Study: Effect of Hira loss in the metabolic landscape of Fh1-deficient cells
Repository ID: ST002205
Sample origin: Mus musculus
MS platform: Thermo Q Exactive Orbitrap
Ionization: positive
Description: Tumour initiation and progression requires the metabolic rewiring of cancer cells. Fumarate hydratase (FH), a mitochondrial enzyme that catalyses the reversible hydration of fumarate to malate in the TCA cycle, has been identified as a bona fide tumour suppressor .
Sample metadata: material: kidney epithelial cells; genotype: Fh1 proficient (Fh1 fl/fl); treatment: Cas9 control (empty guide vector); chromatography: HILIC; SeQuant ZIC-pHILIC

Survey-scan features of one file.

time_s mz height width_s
526 280.091 2.7e7 21
527 491.179 5.3e6 17
527 95.060 5.0e6 20
531 83.060 5.9e6 9
532 104.070 9.3e6 7
533 101.071 1.3e7 12
537 132.066 3.1e7 11
537 446.158 7.4e6 28
537 128.018 4.9e6 6
539 167.048 6.8e6 10
540 126.022 1.2e8 9
540 251.037 7.3e6 10
541 90.055 1.3e8 6
541 132.072 7.2e6 11
541 258.099 5.4e6 18
542 133.074 1.6e7 6
543 215.070 4.0e6 9
545 132.077 1.8e9 14
545 90.055 1.4e8 11
545 133.080 8.2e7 14
545 343.164 2.2e7 13
545 263.146 1.5e7 8
546 114.066 7.2e6 11
547 104.107 5.1e6 14
548 389.179 6.0e7 11
549 646.282 4.9e6 9
551 258.124 1.6e7 15
551 129.066 8.3e6 5
551 184.073 5.2e6 21
551 523.198 4.5e6 12
551 98.983 3.0e6 9
553 515.213 6.7e7 12
553 262.102 3.2e7 12
553 104.107 7.4e6 12
554 258.110 2.5e9 18
554 284.106 2.3e7 16
554 101.071 1.1e7 24
554 261.604 7.0e6 10
554 283.110 6.1e6 15
555 90.055 3.8e7 13
555 362.083 2.9e7 16
555 124.999 6.4e6 17
556 133.080 1.9e7 5
556 258.099 1.4e7 13
556 537.194 8.3e6 10
556 361.087 6.4e6 17
556 336.087 3.2e6 17
558 469.197 1.7e7 16
558 129.066 1.6e7 10
558 280.091 1.2e7 15
560 110.027 6.0e6 3
561 112.087 6.1e6 8
561 491.179 4.2e6 8
562 95.060 4.6e6 8
563 104.070 9.7e6 10
564 110.027 1.6e7 10
568 367.164 1.2e7 19
568 290.134 8.9e6 12
568 110.071 8.6e6 22
568 212.084 3.1e6 32
572 104.070 1.1e7 10
572 157.080 8.3e6 21
573 143.081 4.2e6 31
573 315.158 3.6e6 17
576 112.087 8.6e6 30
577 95.060 5.0e6 35
579 84.044 2.6e7 7
580 101.071 2.2e7 27
580 147.069 4.2e6 16
580 130.044 2.9e6 6
584 358.164 4.4e7 16
585 147.076 1.3e9 15
585 130.050 7.7e8 14
585 171.076 4.7e7 15
585 131.053 4.0e7 14
585 84.044 3.2e7 12
585 101.071 2.4e7 5
585 102.055 3.3e6 14
586 169.058 8.5e6 18
587 148.073 9.3e6 15
587 147.084 3.8e6 14
588 101.071 2.3e7 13
588 90.055 1.0e7 5
590 83.060 7.0e6 25
593 90.055 5.0e7 12
593 170.057 1.1e7 27
593 87.044 6.5e6 6
593 133.061 3.8e6 12
595 104.070 5.3e7 10
595 86.060 6.8e6 7
597 315.158 1.1e7 14
597 87.044 6.5e6 8
597 301.142 5.4e6 12
599 258.110 6.0e7 7
599 132.077 2.7e7 8
599 86.060 5.7e6 6
599 118.086 3.6e6 7
600 112.087 8.7e6 38
602 101.071 1.6e7 13
605 90.055 7.8e6 8
607 212.095 8.0e8 68
607 156.077 1.5e8 14
607 194.084 1.3e7 102
607 166.097 6.5e6 106
607 124.087 6.4e6 43
607 146.165 5.4e6 50
607 144.982 4.4e6 25
607 656.251 3.4e6 13
607 125.071 3.2e6 105
607 270.148 3.1e6 23
608 76.039 2.0e7 10
608 445.164 9.6e6 14
608 367.164 9.2e6 16
609 104.070 1.1e7 10
609 110.071 7.2e6 6
610 423.182 3.6e7 14
610 250.051 4.0e6 13
612 234.077 2.0e7 16
613 132.077 1.0e7 13
613 214.098 5.6e6 66
613 118.061 3.2e6 9
614 106.050 4.0e7 10
614 95.060 4.9e6 21
617 361.182 2.9e6 9
620 101.071 1.2e7 15
620 219.097 4.1e6 10
621 84.044 4.3e6 5
621 227.113 3.1e6 12
621 348.069 3.1e6 15
622 519.178 1.4e7 30
623 216.063 3.2e7 10
623 427.150 8.2e6 10
623 212.084 4.6e6 43
623 213.094 2.9e6 67
624 308.090 1.1e8 24
625 84.044 1.4e7 5
627 332.561 7.2e6 22
628 148.060 6.4e8 10
628 130.050 1.4e8 11
628 102.055 1.7e7 10
628 664.115 1.4e7 20
628 359.147 1.1e7 14
628 171.076 9.3e6 13
628 212.085 4.8e6 57
630 83.060 6.5e6 24
630 148.066 3.7e6 10
633 330.072 3.7e6 30
636 176.103 1.9e7 10
636 101.071 1.3e7 21
636 159.076 8.9e6 10
637 233.076 4.9e6 9
639 249.108 1.6e7 10
640 104.070 1.3e7 18
642 144.982 3.0e6 27
644 306.129 1.9e7 9
645 171.113 3.0e7 69
645 101.071 1.5e7 6
645 112.087 9.2e6 28
645 124.087 7.0e6 60
645 83.060 6.6e6 34
645 162.076 5.7e6 8
645 143.081 4.6e6 25
645 212.087 4.5e6 22
645 123.055 3.9e6 32
645 219.097 3.5e6 7
645 90.091 3.2e6 17
647 134.045 1.4e7 8
652 184.063 8.4e6 18
652 184.060 3.3e6 22
653 395.160 4.4e7 35
653 101.071 1.1e7 8
657 184.080 8.1e6 35
657 245.113 6.6e6 12
658 262.050 4.0e7 52
658 184.065 1.2e7 17
659 367.139 8.0e7 25
659 428.179 3.7e6 13
660 185.071 5.3e6 24
660 125.000 3.9e6 28
662 184.073 1.7e9 29
662 101.071 1.2e7 12
664 368.142 8.7e6 25
664 578.226 6.5e6 17
665 112.087 6.1e6 13
665 105.110 4.3e6 6
666 427.106 6.9e6 27
667 184.084 4.1e6 30
668 101.071 1.1e7 22
669 104.107 1.3e8 5
670 205.082 8.0e6 8
670 105.110 6.8e6 9
676 184.066 7.9e6 7
676 206.055 7.7e6 36
676 112.087 7.5e6 7
676 156.077 5.9e6 18
676 83.060 5.5e6 10
676 231.097 5.2e6 9
676 146.165 5.1e6 25
676 131.118 4.7e6 12
676 185.071 4.5e6 13
